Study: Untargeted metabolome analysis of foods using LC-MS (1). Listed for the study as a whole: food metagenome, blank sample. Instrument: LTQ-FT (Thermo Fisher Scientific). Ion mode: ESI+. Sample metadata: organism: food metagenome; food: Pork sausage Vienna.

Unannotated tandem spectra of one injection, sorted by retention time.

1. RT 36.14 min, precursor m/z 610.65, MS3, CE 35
#1 462.9982 (100)
#2 512.4258 (52)
#3 513.1971 (40)
#4 296.2377 (20)
#5 196.9870 (12)
#6 503.4180 (5)
#7 511.5139 (4)
#8 393.5709 (4)

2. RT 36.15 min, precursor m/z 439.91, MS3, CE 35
#1 407.4738 (100)
#2 257.2012 (47)
#3 365.0346 (22)
#4 294.1716 (20)
#5 416.2880 (13)
#6 408.3394 (12)
#7 393.4082 (11)
#8 402.9526 (11)
#9 216.2211 (11)
#10 321.3199 (9)
#11 296.4290 (6)
#12 349.0168 (5)
#13 388.2189 (5)
#14 196.7604 (4)

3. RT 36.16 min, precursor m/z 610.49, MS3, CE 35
#1 463.0792 (100)
#2 512.5905 (66)
#3 513.4854 (28)
#4 296.1849 (11)
#5 196.9973 (10)
#6 514.4236 (5)
#7 463.9292 (5)
#8 503.8752 (4)
#9 412.2529 (3)

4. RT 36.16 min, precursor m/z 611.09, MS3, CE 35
#1 463.0159 (100)
#2 512.5580 (88)
#3 513.4489 (20)
#4 296.2247 (18)
#5 197.0032 (9)
#6 514.4146 (7)
#7 464.0604 (5)

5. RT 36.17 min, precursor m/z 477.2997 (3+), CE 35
#1 610.6866 (100)
#2 439.8785 (19)
#3 407.4072 (7)

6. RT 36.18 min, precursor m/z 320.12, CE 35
#1 302.1753 (100)
#2 284.0669 (27)
#3 274.1959 (14)
#4 285.1460 (12)
#5 204.9548 (11)
#6 260.0850 (5)
#7 245.1566 (4)
#8 303.1180 (4)
#9 188.0146 (3)

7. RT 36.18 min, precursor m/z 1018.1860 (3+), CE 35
#1 1960.5100 (100)
#2 1983.5535 (80)
#3 1897.0050 (64)
#4 1982.0507 (61)
#5 812.8389 (26)
#6 1972.2377 (21)
#7 1970.4177 (19)
#8 1915.4244 (15)
#9 989.2806 (14)
#10 1910.8680 (13)
#11 900.1405 (12)
#12 986.4497 (11)
#13 1206.4575 (10)
#14 1962.2893 (10)
#15 1875.8639 (9)
#16 945.2399 (9)
#17 1932.3173 (9)
#18 1264.1492 (9)

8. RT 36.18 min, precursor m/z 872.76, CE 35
#1 812.8215 (100)
#2 793.3290 (40)
#3 853.6084 (24)
#4 753.2907 (16)
#5 829.0723 (12)
#6 844.6491 (12)
#7 845.8661 (10)
#8 756.5417 (10)
#9 820.9296 (9)
#10 855.9526 (8)
#11 815.7639 (8)
#12 834.1539 (7)
#13 801.4870 (7)
#14 859.7567 (7)
#15 521.2736 (6)
#16 681.8885 (5)
#17 751.5806 (5)
#18 697.3912 (5)

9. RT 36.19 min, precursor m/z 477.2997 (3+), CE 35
#1 610.4816 (100)
#2 611.1207 (76)
#3 439.9136 (39)
#4 407.5141 (13)
#5 211.0598 (8)
#6 462.8571 (4)

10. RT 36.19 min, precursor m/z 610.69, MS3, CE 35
#1 512.6988 (100)
#2 462.9045 (94)
#3 463.5147 (42)
#4 196.9590 (17)
#5 296.0788 (15)
#6 513.5565 (12)
#7 453.8142 (8)
#8 562.3863 (6)
#9 514.5133 (6)
#10 412.2719 (6)
#11 595.6168 (4)
#12 503.8013 (3)
#13 365.4157 (3)
#14 492.3829 (3)

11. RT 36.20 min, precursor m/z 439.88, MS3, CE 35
#1 257.2435 (100)
#2 407.4635 (19)
#3 416.4435 (17)
#4 216.1447 (13)
#5 296.3056 (7)
#6 336.2106 (7)
#7 295.1515 (7)
#8 199.3066 (6)
#9 392.8878 (5)
#10 393.4890 (5)
#11 394.6072 (5)
#12 284.3954 (4)
#13 359.5464 (4)
#14 434.1726 (3)
#15 365.4461 (3)
#16 245.5015 (3)

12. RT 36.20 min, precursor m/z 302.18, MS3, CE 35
#1 284.1163 (100)
#2 285.1979 (22)
#3 229.0940 (7)
#4 258.1946 (7)
#5 238.1741 (6)
#6 130.0254 (5)
#7 188.0869 (4)
#8 274.1874 (3)

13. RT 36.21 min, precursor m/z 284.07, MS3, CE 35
#1 256.1155 (100)
#2 238.0797 (61)
#3 170.1102 (25)
#4 267.0578 (11)
#5 239.1046 (11)
#6 130.0166 (7)
#7 187.1391 (6)
#8 215.1680 (5)
#9 266.0582 (4)
#10 228.0872 (4)

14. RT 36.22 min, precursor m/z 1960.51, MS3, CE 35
#1 1929.8501 (100)
#2 1850.3374 (75)
#3 1865.1628 (35)
#4 1953.3867 (28)
#5 1837.4404 (22)
#6 1910.6008 (22)
#7 1861.0471 (13)
#8 1857.7390 (12)
#9 1902.7783 (6)
#10 1781.3528 (6)
#11 1956.3076 (5)
#12 1759.8464 (4)
#13 1909.5615 (4)
#14 1958.2317 (4)
#15 1943.9526 (4)
#16 1952.5925 (4)
#17 1884.4556 (4)
#18 1820.7432 (3)

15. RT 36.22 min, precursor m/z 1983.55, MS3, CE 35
#1 1965.8760 (100)
#2 1981.8328 (22)
#3 1955.9722 (21)
#4 1973.0559 (19)
#5 1966.7173 (9)
#6 1889.1707 (8)
#7 1949.4893 (7)
#8 1971.6980 (6)
#9 1811.3350 (5)
#10 1974.2710 (5)
#11 1940.3638 (4)
#12 1959.6631 (4)
#13 1935.4663 (3)
#14 1922.4260 (3)

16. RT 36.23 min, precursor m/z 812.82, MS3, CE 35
#1 585.7392 (100)
#2 676.8956 (73)
#3 770.5393 (72)
#4 701.8608 (62)
#5 434.8399 (41)
#6 772.0425 (28)
#7 589.5031 (27)
#8 775.1354 (22)
#9 677.6454 (18)
#10 243.9088 (7)

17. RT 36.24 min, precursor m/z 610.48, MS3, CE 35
#1 463.0440 (100)
#2 512.5096 (57)
#3 513.4857 (14)
#4 296.2382 (12)
#5 196.8616 (7)
#6 412.3629 (4)
#7 503.4472 (3)

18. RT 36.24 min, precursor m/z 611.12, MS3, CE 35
#1 462.9901 (100)
#2 512.5154 (76)
#3 513.4468 (21)
#4 296.1863 (11)
#5 197.0870 (10)
#6 503.4563 (6)
#7 511.3318 (6)
#8 463.9965 (6)
#9 561.8277 (4)
#10 514.3364 (4)

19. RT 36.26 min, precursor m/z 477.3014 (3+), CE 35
#1 610.6497 (100)
#2 439.8419 (27)
#3 407.5339 (7)
#4 211.0736 (6)
#5 611.6331 (5)
#6 513.0789 (4)

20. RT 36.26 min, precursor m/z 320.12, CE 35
#1 302.0974 (100)
#2 284.0931 (32)
#3 285.1139 (19)
#4 274.1684 (15)
#5 205.1079 (14)
#6 303.1985 (5)
#7 187.9724 (4)

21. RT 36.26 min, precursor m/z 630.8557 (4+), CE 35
#1 815.7444 (100)
#2 653.2400 (75)
#3 717.7210 (66)
#4 711.9240 (56)
#5 571.9161 (53)
#6 1910.5499 (48)
#7 1918.0365 (41)
#8 1952.7042 (40)
#9 578.1104 (38)
#10 544.6462 (32)
#11 816.5684 (30)
#12 790.3766 (27)
#13 1916.8307 (27)
#14 855.5474 (27)
#15 1972.6526 (26)
#16 718.7101 (23)
#17 602.9857 (20)
#18 866.8882 (20)

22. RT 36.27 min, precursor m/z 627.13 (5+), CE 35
#1 719.3212 (100)
#2 539.5349 (64)
#3 718.7205 (51)
#4 1951.0657 (40)
#5 1984.4166 (30)
#6 1969.9760 (30)
#7 479.9940 (28)
#8 713.1192 (23)
#9 616.2372 (22)
#10 958.5394 (17)
#11 535.0565 (16)
#12 652.9387 (10)
#13 959.5400 (10)
#14 474.8159 (9)
#15 554.0031 (9)
#16 669.9273 (8)
#17 709.7642 (8)
#18 471.3384 (8)

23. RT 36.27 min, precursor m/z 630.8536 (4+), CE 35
#1 815.7313 (100)
#2 572.0128 (76)
#3 544.3394 (69)
#4 1975.0116 (68)
#5 578.0818 (48)
#6 816.4584 (48)
#7 1910.0231 (47)
#8 653.1935 (46)
#9 711.9944 (45)
#10 790.4748 (43)
#11 717.6765 (42)
#12 673.5110 (38)
#13 1945.8923 (29)
#14 1972.9480 (28)
#15 1999.2655 (27)
#16 767.3350 (27)
#17 1998.2697 (25)
#18 653.9813 (23)

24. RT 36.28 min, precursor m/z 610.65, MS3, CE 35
#1 462.9741 (100)
#2 512.5519 (87)
#3 513.6280 (9)
#4 197.0898 (9)
#5 296.1644 (8)
#6 503.6548 (4)
#7 601.7065 (3)
#8 492.2723 (3)
#9 412.4482 (3)

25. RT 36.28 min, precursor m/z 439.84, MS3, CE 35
#1 407.4656 (100)
#2 416.5569 (52)
#3 393.5173 (37)
#4 198.3661 (21)
#5 280.8607 (17)
#6 257.2038 (12)
#7 326.3075 (11)
#8 216.9613 (6)
#9 129.1842 (6)

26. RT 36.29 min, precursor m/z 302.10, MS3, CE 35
#1 284.1101 (100)
#2 285.2070 (24)
#3 258.2101 (9)
#4 229.1738 (8)
#5 238.1169 (6)
#6 129.9780 (5)
#7 188.1246 (4)
#8 215.1210 (4)

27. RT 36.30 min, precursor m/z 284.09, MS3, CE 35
#1 256.1195 (100)
#2 238.1513 (57)
#3 170.0531 (19)
#4 267.1012 (8)
#5 221.0995 (7)
#6 223.1820 (7)
#7 209.9833 (5)
#8 186.8155 (4)

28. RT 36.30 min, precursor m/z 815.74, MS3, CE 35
#1 653.1412 (100)
#2 785.1603 (36)
#3 765.3506 (33)
#4 699.4410 (24)
#5 700.1253 (20)
#6 691.4523 (15)
#7 593.8293 (10)
#8 622.4888 (9)
#9 518.0920 (8)
#10 718.1639 (7)
#11 788.7161 (5)
#12 521.6822 (5)
#13 779.8130 (5)
#14 537.3926 (4)
#15 489.5708 (4)
#16 630.0805 (4)
#17 807.1605 (3)
#18 523.0524 (3)

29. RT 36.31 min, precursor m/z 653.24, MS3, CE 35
#1 644.3726 (100)
#2 540.0184 (89)
#3 537.1336 (89)
#4 622.1367 (86)
#5 635.8987 (57)
#6 623.1855 (53)
#7 571.0665 (50)
#8 531.7098 (42)
#9 603.4916 (37)
#10 602.5225 (32)
#11 585.4253 (31)
#12 593.8571 (27)
#13 459.3304 (24)
#14 631.5595 (23)
#15 641.6296 (21)
#16 509.0684 (18)
#17 446.0203 (17)
#18 389.6066 (16)

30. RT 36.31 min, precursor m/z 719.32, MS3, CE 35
#1 653.0642 (100)
#2 647.2429 (13)
#3 598.2651 (9)
#4 689.9003 (8)
